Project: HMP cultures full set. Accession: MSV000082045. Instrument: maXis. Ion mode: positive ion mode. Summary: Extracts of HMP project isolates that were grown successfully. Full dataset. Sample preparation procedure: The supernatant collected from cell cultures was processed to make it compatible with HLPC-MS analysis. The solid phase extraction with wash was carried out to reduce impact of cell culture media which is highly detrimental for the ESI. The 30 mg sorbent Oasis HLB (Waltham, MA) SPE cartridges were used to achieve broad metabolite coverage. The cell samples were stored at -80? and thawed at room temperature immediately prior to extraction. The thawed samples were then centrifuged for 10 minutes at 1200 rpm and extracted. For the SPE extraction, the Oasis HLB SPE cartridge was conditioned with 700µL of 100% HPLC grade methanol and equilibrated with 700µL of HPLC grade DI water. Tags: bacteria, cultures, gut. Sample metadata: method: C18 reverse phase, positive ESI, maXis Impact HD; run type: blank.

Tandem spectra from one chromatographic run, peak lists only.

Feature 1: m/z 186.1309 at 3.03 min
75.0262(89)
86.0992(63)
93.0371(78)
99.0621(113)
127.0934(257)
145.1045(456)
163.1157(999)
164.1183(101)
181.1244(169)
186.1286(141)

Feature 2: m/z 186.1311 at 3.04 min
80.0581(65)
99.0633(178)
100.0778(65)
127.0934(216)
137.0575(67)
145.1045(307)
163.1143(999)
164.1094(63)
181.1233(210)
186.1307(91)

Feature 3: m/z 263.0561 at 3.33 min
149.0237(188)
188.0295(196)
190.9964(324)
207.0313(248)
209.0120(232)
223.0646(567)
224.0653(208)
225.0424(883)
226.0437(392)
263.0597(999)

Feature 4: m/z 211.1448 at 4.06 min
80.0507(53)
84.9591(40)
86.0967(115)
98.0612(89)
163.0443(43)
179.1184(64)
183.1475(70)
188.1209(74)
194.1150(59)
211.1454(999)

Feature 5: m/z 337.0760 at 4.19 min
84.9611(27)
195.0313(47)
247.0107(30)
271.0730(30)
299.0634(41)
307.0094(34)
315.1497(27)
326.1391(30)
331.2156(32)
337.0767(999)

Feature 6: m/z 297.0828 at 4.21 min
191.0034(381)
207.0303(274)
209.0103(315)
225.0437(763)
248.9884(224)
265.0219(500)
266.9994(761)
281.0517(999)
282.0511(418)
283.0276(745)

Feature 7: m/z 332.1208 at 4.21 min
191.0023(119)
207.0309(376)
223.0634(743)
224.0631(122)
225.0433(999)
226.0442(193)
227.0422(131)
266.9987(132)
283.0276(157)
299.0632(397)

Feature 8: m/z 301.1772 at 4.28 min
122.1026(140)
150.0012(140)
170.9905(135)
190.0498(162)
252.0085(146)
274.9158(146)
282.2791(999)
283.2824(389)
299.2246(227)
301.1780(432)

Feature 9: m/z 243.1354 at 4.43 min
97.1002(69)
98.0630(83)
120.0845(288)
126.0378(69)
149.1298(96)
157.0978(64)
179.0019(69)
196.0041(80)
204.0473(83)
243.1377(999)

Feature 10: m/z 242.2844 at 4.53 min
74.9287(75)
120.0785(62)
132.9496(55)
152.0580(87)
154.0720(80)
176.9840(55)
209.1559(70)
215.1142(52)
227.1306(70)
242.2870(999)

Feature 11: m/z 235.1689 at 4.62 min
124.9864(44)
149.0129(46)
179.1104(101)
181.0697(85)
188.9649(46)
213.0315(68)
213.0539(85)
213.0771(49)
235.1709(999)

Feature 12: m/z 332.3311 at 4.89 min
91.0569(255)
139.0760(58)
145.0142(78)
167.9878(68)
205.0112(78)
223.1203(83)
240.2710(362)
291.0591(58)
303.1246(89)
332.3333(999)

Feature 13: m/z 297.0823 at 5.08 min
209.0125(659)
229.0008(351)
248.9899(513)
249.9895(324)
265.0177(400)
266.9970(675)
281.0475(999)
282.0504(540)
283.0284(723)
284.0284(599)

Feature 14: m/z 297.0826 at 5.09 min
191.0046(323)
192.9833(295)
207.0303(270)
209.0117(697)
225.0442(647)
265.0173(658)
266.9963(693)
281.0569(999)
282.0515(498)
283.0301(647)

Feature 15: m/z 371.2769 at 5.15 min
75.0259(106)
84.9606(78)
143.0045(75)
200.1274(91)
249.0277(78)
313.1884(94)
324.3243(137)
355.2886(106)
355.3320(87)
371.2796(999)

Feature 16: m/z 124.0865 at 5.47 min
78.0286(119)
84.9611(59)
106.0740(283)
124.0849(999)

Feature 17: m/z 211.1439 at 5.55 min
98.9775(117)
115.0970(64)
125.0701(68)
128.0270(70)
134.0703(54)
138.1256(85)
171.0851(58)
182.1168(58)
186.9877(75)
211.1454(999)

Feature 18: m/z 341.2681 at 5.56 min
74.9265(77)
104.0406(88)
149.0113(88)
152.1147(132)
177.9852(107)
188.9585(81)
223.0782(88)
250.0132(88)
266.1274(84)
341.2659(999)

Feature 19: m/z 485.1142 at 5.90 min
211.9017(51)
221.0834(50)
229.0228(44)
273.1680(39)
277.0107(39)
301.0581(72)
402.1892(73)
442.3492(40)
455.3508(50)
485.1152(999)

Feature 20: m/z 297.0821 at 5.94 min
209.0161(526)
225.0461(648)
226.0445(333)
229.0052(377)
265.0218(885)
266.9986(876)
268.0062(999)
281.0458(464)
283.0316(403)
284.0373(342)

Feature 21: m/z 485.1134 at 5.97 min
157.0502(31)
177.1117(41)
209.0043(31)
223.0621(50)
283.0481(33)
323.2659(36)
412.2786(29)
441.1017(27)
473.0834(32)
485.1148(999)

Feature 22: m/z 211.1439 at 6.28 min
82.9453(58)
86.0986(113)
98.0536(85)
99.0644(88)
153.9924(58)
154.0705(125)
155.1546(79)
183.1521(107)
188.0571(79)
211.1471(999)

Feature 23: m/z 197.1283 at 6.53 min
98.0596(83)
100.0818(115)
113.9248(83)
152.9517(111)
154.0719(174)
156.9620(71)
180.1100(75)
197.1303(999)

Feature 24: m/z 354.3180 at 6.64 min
75.0242(133)
99.0590(152)
101.0409(271)
113.0778(185)
129.0748(149)
147.0847(163)
149.0754(130)
313.2950(415)
331.3047(999)
354.3171(138)

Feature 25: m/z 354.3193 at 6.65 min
77.0062(217)
99.0604(258)
117.0721(307)
131.0892(415)
147.0855(185)
313.2898(563)
314.2938(168)
331.3022(999)
332.3042(309)
354.3231(189)

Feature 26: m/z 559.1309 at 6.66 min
192.9868(28)
223.0601(39)
225.0646(25)
227.0443(47)
281.0518(26)
283.0395(25)
285.0158(26)
357.0667(41)
373.1059(84)
559.1317(999)

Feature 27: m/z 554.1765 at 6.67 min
207.0322(501)
223.0633(973)
225.0440(999)
226.0441(270)
281.0501(294)
285.0085(283)
299.0622(563)
355.0685(853)
356.0682(239)
371.1032(716)

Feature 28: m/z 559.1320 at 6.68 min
223.0627(20)
224.0619(15)
225.0448(27)
299.0659(19)
301.0648(16)
356.0711(14)
357.0657(37)
373.0991(30)
374.1032(17)
559.1321(999)

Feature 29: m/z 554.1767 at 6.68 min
207.0324(484)
223.0638(929)
225.0438(999)
266.9989(287)
281.0523(421)
285.0103(270)
299.0616(602)
355.0700(777)
356.0714(271)
371.1023(779)

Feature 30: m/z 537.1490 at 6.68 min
207.0337(246)
223.0635(514)
225.0438(738)
266.9990(278)
285.0105(423)
299.0619(396)
355.0697(999)
356.0716(305)
371.1011(651)
372.1010(239)

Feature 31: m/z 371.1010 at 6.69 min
91.0580(329)
267.0004(384)
267.9997(171)
268.9866(203)
285.0094(810)
286.0091(317)
299.0620(307)
355.0705(999)
356.0657(302)
357.0665(208)

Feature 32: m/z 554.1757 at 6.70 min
207.0313(591)
223.0640(956)
225.0429(999)
266.9974(403)
281.0506(396)
285.0092(438)
299.0605(853)
355.0701(952)
356.0694(296)
371.1009(887)

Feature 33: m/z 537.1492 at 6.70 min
207.0312(285)
223.0642(569)
225.0448(727)
266.9989(267)
281.0503(287)
285.0090(293)
299.0634(465)
355.0706(999)
356.0697(339)
371.1013(660)

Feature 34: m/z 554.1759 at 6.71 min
207.0324(588)
223.0645(932)
225.0431(856)
281.0525(432)
285.0102(389)
299.0633(595)
355.0699(999)
356.0719(313)
371.1018(804)
372.1034(230)

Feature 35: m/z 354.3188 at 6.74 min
75.0250(230)
77.0054(157)
79.0176(154)
93.0379(164)
95.0165(245)
117.0732(189)
131.0880(238)
295.2817(233)
313.2895(326)
331.3056(999)

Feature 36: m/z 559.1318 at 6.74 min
119.0696(72)
159.0050(69)
190.9081(98)
191.0130(98)
193.0881(107)
223.0564(81)
256.0916(89)
298.0767(92)
372.1139(98)
559.1333(999)

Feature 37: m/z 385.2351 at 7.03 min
83.0853(76)
146.9417(76)
163.1525(67)
203.1396(90)
267.0708(93)
299.0429(73)
328.1535(76)
339.3535(84)
383.2065(70)
385.2377(999)

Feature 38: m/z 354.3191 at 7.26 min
75.0260(237)
77.0055(140)
99.0597(168)
131.0877(224)
295.2782(267)
313.2919(467)
331.3026(999)
332.3026(260)
349.3163(134)
354.3178(136)

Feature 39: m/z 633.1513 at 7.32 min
210.0069(43)
268.9781(39)
299.0572(47)
301.0477(62)
355.0791(85)
357.0713(56)
371.1114(52)
373.0952(168)
567.8029(35)
633.1509(999)

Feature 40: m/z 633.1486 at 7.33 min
223.0639(37)
225.0656(29)
226.0415(35)
299.0502(35)
355.0676(42)
356.0722(38)
357.0664(78)
372.1033(50)
373.1014(93)
633.1501(999)

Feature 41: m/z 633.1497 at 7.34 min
223.0629(45)
224.0635(21)
225.0444(42)
299.0693(25)
301.0608(22)
357.0678(48)
371.1005(30)
372.1021(32)
373.1000(73)
633.1498(999)

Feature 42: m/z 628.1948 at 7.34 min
207.0323(368)
223.0634(758)
225.0426(761)
266.9977(489)
281.0517(370)
285.0122(325)
299.0612(573)
355.0693(779)
356.0724(340)
371.1008(999)

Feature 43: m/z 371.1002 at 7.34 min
250.9651(177)
266.9984(325)
281.0493(160)
283.0278(135)
285.0094(583)
286.0120(213)
299.0556(207)
355.0706(999)
356.0687(286)
357.0721(284)

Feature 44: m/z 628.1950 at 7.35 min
207.0326(322)
223.0639(665)
225.0429(699)
281.0507(295)
285.0088(341)
299.0612(489)
355.0709(863)
356.0714(262)
371.1006(999)
372.1019(290)

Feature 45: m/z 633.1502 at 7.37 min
223.0635(45)
225.0451(44)
355.0695(36)
356.0696(23)
357.0675(67)
358.0692(22)
371.1032(25)
372.1008(44)
373.1012(58)
633.1505(999)

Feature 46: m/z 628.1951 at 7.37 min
207.0335(305)
223.0650(532)
225.0429(711)
266.9999(375)
281.0507(486)
285.0112(408)
299.0632(586)
355.0699(753)
356.0728(231)
371.1003(999)

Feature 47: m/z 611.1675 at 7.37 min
223.0661(581)
225.0440(552)
285.0078(313)
299.0598(302)
300.0665(333)
355.0710(999)
356.0708(413)
371.0999(923)
372.1095(333)
445.1175(355)

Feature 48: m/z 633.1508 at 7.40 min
125.0200(88)
249.0703(107)
251.9086(88)
285.0067(93)
357.0722(93)
371.1008(104)
373.0901(99)
373.1139(156)
631.4520(145)
633.1525(999)

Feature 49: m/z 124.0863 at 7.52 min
119.9550(25)
124.0866(999)

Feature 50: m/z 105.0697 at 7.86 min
103.0528(105)
105.0681(999)

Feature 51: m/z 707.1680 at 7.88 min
208.0320(59)
225.0399(36)
266.9982(42)
267.9975(38)
297.0865(44)
356.0761(40)
372.1071(37)
373.1002(62)
447.1149(36)
707.1691(999)

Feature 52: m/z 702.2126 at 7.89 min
223.0642(637)
225.0424(819)
266.9987(337)
281.0502(362)
285.0088(547)
299.0605(694)
355.0675(606)
371.1007(999)
429.0882(380)
445.1206(357)

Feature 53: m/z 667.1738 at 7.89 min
147.0658(294)
149.0430(393)
225.0449(289)
239.0945(266)
299.0619(367)
355.0692(813)
359.0284(741)
429.0880(999)
430.0863(434)
431.0917(294)

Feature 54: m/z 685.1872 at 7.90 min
223.0623(566)
225.0436(943)
267.0013(439)
285.0101(580)
355.0699(730)
359.0266(632)
371.1004(999)
372.1025(413)
429.0867(622)
445.1170(564)

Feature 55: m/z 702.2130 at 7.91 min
223.0626(634)
225.0425(843)
281.0516(330)
285.0096(457)
297.0833(423)
299.0614(747)
355.0700(650)
371.1008(999)
372.1012(319)
429.0877(403)

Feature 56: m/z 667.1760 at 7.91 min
149.0439(644)
167.0556(291)
207.0332(285)
225.0427(610)
239.0939(371)
341.0167(277)
355.0686(668)
359.0290(734)
429.0886(999)
430.0888(441)

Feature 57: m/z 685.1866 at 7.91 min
223.0624(579)
225.0422(763)
281.0546(383)
285.0145(501)
299.0626(604)
355.0697(999)
359.0276(430)
371.1022(675)
429.0894(859)
445.1206(754)

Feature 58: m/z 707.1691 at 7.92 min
223.0642(36)
225.0443(26)
355.0671(28)
356.0702(30)
357.0687(39)
371.1017(39)
372.1014(36)
373.1003(67)
431.0860(29)
707.1677(999)

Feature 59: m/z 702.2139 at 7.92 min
223.0630(808)
225.0425(701)
281.0503(493)
285.0104(572)
297.0809(432)
299.0634(696)
355.0703(833)
371.1020(999)
372.1010(463)
445.1200(409)

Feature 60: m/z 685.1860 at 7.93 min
223.0622(682)
225.0420(700)
281.0541(573)
285.0110(633)
299.0610(612)
355.0731(999)
371.0965(682)
429.0888(988)
430.0969(570)
445.1215(999)

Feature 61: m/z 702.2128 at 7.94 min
207.0329(262)
223.0637(487)
225.0414(394)
297.0771(303)
299.0634(318)
355.0691(497)
371.0998(999)
372.1012(253)
445.1193(320)
446.1157(267)

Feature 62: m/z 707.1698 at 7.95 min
225.0464(116)
226.0459(123)
299.0723(140)
300.0568(119)
327.2958(119)
357.0565(218)
373.1022(188)
403.0366(123)
446.1230(123)
707.1675(999)

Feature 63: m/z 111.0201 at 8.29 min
78.9990(145)
88.0034(812)
89.0031(57)
97.0088(999)
98.0007(67)
100.0124(130)
106.0140(170)
107.0115(57)
109.0184(59)

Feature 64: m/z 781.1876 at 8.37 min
223.0615(78)
225.0421(68)
226.0372(56)
266.9970(78)
299.0718(67)
355.0675(79)
371.0970(119)
372.0974(60)
373.0945(112)
781.1888(999)

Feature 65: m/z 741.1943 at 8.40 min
147.0658(283)
149.0443(305)
225.0436(269)
281.0513(277)
299.0616(999)
300.0617(316)
355.0703(263)
359.0263(291)
415.0363(261)
429.0893(410)

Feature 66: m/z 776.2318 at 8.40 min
223.0645(473)
225.0424(535)
266.9978(348)
281.0509(371)
285.0084(466)
299.0612(630)
355.0703(726)
371.1000(999)
372.1024(381)
445.1198(430)

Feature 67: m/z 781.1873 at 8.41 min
223.0615(71)
225.0427(43)
299.0612(52)
355.0724(61)
357.0695(71)
371.1021(94)
372.1016(86)
373.0949(70)
447.1169(43)
781.1865(999)

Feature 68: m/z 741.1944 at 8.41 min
149.0449(433)
167.0551(272)
225.0436(296)
281.0493(414)
299.0614(999)
344.9771(249)
355.0674(280)
359.0265(309)
429.0880(334)
503.1067(274)

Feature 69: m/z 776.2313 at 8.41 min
223.0649(290)
267.0001(254)
281.0517(273)
285.0099(305)
299.0615(557)
355.0692(732)
371.1018(999)
372.1029(294)
429.0846(271)
445.1237(442)

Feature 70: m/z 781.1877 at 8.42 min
297.0910(71)
355.0726(65)
356.0699(119)
371.1003(141)
372.1022(78)
373.1035(108)
374.1030(74)
430.0868(74)
431.0848(69)
781.1848(999)

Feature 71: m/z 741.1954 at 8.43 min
147.0632(254)
167.0560(302)
225.0369(436)
281.0504(566)
299.0625(999)
300.0583(347)
355.0695(522)
356.0721(258)
359.0303(343)
504.1118(275)

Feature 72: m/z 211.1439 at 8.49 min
86.0946(131)
98.0595(199)
141.1043(59)
142.0524(102)
154.0739(119)
167.1146(57)
168.1443(55)
183.1464(87)
184.1602(68)
211.1459(999)

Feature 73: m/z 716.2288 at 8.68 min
207.0334(153)
237.0799(999)
297.0836(304)
299.0645(245)
355.0699(670)
359.0205(151)
371.1026(633)
372.1004(220)
429.0886(491)
445.1165(250)

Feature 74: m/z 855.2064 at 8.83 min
223.0650(93)
299.0605(124)
355.0681(139)
356.0700(122)
357.0677(93)
371.1025(192)
372.1016(137)
373.1000(142)
447.1202(106)
855.2077(999)

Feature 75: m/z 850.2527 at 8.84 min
223.0626(378)
225.0435(304)
281.0518(259)
285.0106(380)
299.0610(424)
355.0698(674)
359.0316(248)
371.1024(999)
372.1025(300)
445.1196(341)

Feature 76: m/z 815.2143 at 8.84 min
149.0450(220)
167.0558(218)
225.0435(198)
239.0946(369)
267.0002(245)
281.0531(331)
285.0076(326)
299.0620(718)
355.0709(999)
356.0707(326)

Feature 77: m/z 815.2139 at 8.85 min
149.0441(167)
221.0840(180)
225.0427(190)
239.0955(431)
281.0490(176)
285.0084(165)
299.0606(520)
355.0716(999)
356.0693(311)
359.0291(162)

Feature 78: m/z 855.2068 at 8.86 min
285.0091(86)
299.0603(94)
355.0707(286)
356.0694(117)
357.0668(87)
371.1009(213)
372.1028(169)
373.1033(177)
430.0894(81)
855.2057(999)

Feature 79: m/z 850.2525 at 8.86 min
223.0642(326)
225.0437(420)
266.9980(328)
281.0506(302)
285.0103(416)
299.0598(540)
355.0703(820)
371.1003(999)
372.1032(344)
445.1195(454)

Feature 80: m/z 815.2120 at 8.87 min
167.0537(231)
221.0827(311)
225.0423(202)
239.0972(395)
266.9997(247)
285.0066(315)
299.0591(515)
300.0589(190)
355.0702(999)
356.0721(163)

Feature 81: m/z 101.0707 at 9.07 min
98.5100(73)
101.0703(999)

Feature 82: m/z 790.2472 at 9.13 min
223.0624(323)
225.0439(326)
237.0795(999)
281.0499(223)
299.0654(407)
355.0695(520)
371.0992(619)
372.1022(223)
429.0902(287)
445.1210(347)

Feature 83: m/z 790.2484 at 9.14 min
223.0643(229)
237.0786(999)
238.0805(275)
281.0512(239)
299.0612(371)
355.0697(454)
371.0997(817)
372.1020(252)
429.0855(281)
445.1197(520)

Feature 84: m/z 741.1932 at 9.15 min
167.0519(194)
221.0852(381)
225.0474(252)
239.0953(372)
281.0507(437)
299.0643(999)
300.0598(221)
355.0785(200)
359.0258(188)
429.0844(227)

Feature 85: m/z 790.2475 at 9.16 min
223.0649(268)
237.0800(686)
238.0840(238)
285.0092(161)
299.0622(283)
355.0712(351)
371.1022(999)
372.1024(404)
429.0924(173)
445.1189(347)

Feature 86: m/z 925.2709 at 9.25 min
225.0426(220)
267.0007(239)
285.0086(260)
299.0618(388)
355.0717(551)
371.1023(999)
372.1034(362)
429.0871(332)
445.1191(432)
922.0082(673)

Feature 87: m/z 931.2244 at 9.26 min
207.0333(82)
301.0596(80)
355.0672(78)
357.0707(120)
371.1036(164)
372.1007(82)
373.0959(155)
447.1178(76)
929.2286(999)
931.2241(589)

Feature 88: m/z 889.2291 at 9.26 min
149.0443(322)
221.0837(275)
225.0433(318)
239.0950(456)
299.0620(477)
355.0683(999)
359.0296(352)
429.0901(898)
430.0935(429)
431.0846(315)

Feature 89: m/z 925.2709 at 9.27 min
223.0638(218)
299.0618(301)
355.0697(435)
371.1019(999)
372.1035(364)
373.0991(220)
429.0876(261)
445.1206(380)
446.1201(230)
922.0096(460)

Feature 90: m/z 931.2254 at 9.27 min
223.0641(92)
299.0626(131)
356.0704(112)
357.0680(103)
371.1014(136)
372.1042(96)
373.0982(162)
447.1195(96)
929.2259(999)
931.2238(915)

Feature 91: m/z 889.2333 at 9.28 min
149.0448(431)
221.0815(333)
239.0941(443)
281.0501(220)
285.0135(206)
299.0611(477)
355.0710(999)
356.0695(213)
429.0894(644)
430.0870(307)

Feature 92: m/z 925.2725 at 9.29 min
223.0632(184)
225.0421(185)
299.0643(197)
355.0705(371)
356.0720(167)
371.0998(586)
429.0897(177)
445.1190(308)
922.0121(999)
923.0073(178)

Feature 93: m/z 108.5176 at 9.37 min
93.0600(999)

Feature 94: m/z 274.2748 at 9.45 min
109.0261(76)
123.0827(66)
161.0640(58)
195.1013(68)
217.1194(61)
218.1197(63)
225.1487(79)
227.0833(101)
257.2685(63)
274.2760(999)

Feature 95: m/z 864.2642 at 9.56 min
225.0444(302)
237.0792(940)
281.0524(309)
285.0091(500)
299.0618(449)
355.0714(828)
371.1016(999)
372.1024(329)
429.0907(368)
445.1234(428)

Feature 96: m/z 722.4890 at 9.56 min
327.0789(122)
439.2053(159)
495.2649(378)
496.2690(91)
551.3268(107)
607.3915(138)
663.4534(470)
664.4583(239)
685.4348(999)
686.4362(295)

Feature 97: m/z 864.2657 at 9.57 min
237.0777(988)
238.0779(568)
281.0498(400)
285.0163(388)
299.0608(751)
355.0677(529)
371.1038(999)
372.1006(450)
373.1004(487)
445.1145(591)

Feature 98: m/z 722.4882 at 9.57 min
327.0815(135)
439.1977(166)
495.2616(219)
496.2523(128)
551.3384(96)
607.3926(137)
663.4489(453)
664.4567(203)
685.4351(999)
686.4376(298)

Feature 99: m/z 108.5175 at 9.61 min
81.9945(999)
99.5117(793)
100.5090(822)

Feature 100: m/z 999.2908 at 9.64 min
267.0003(273)
281.0518(189)
299.0617(416)
355.0715(592)
356.0703(212)
357.0660(171)
371.1005(999)
372.1014(355)
429.0849(323)
445.1209(571)

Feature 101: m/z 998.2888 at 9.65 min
225.0437(238)
266.9999(250)
281.0506(275)
299.0625(415)
355.0706(610)
359.0284(227)
371.1015(999)
372.1024(325)
429.0915(388)
445.1197(606)

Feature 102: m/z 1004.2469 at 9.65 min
225.0443(484)
281.0542(399)
285.0096(398)
299.0617(513)
355.0760(431)
356.0739(398)
357.0692(588)
371.0997(793)
373.1001(641)
1004.2448(999)

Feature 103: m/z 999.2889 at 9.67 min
223.0623(236)
225.0409(226)
299.0622(390)
355.0709(633)
359.0283(232)
371.1014(999)
372.1038(418)
429.0863(262)
445.1181(556)
446.1254(230)

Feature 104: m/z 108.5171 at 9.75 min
82.0684(861)
87.0049(999)

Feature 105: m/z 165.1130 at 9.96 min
83.0611(269)
122.0721(124)
124.0865(581)
125.0635(134)
132.0788(105)
136.1011(120)
137.1059(102)
148.0814(429)
149.0948(142)
165.1095(999)
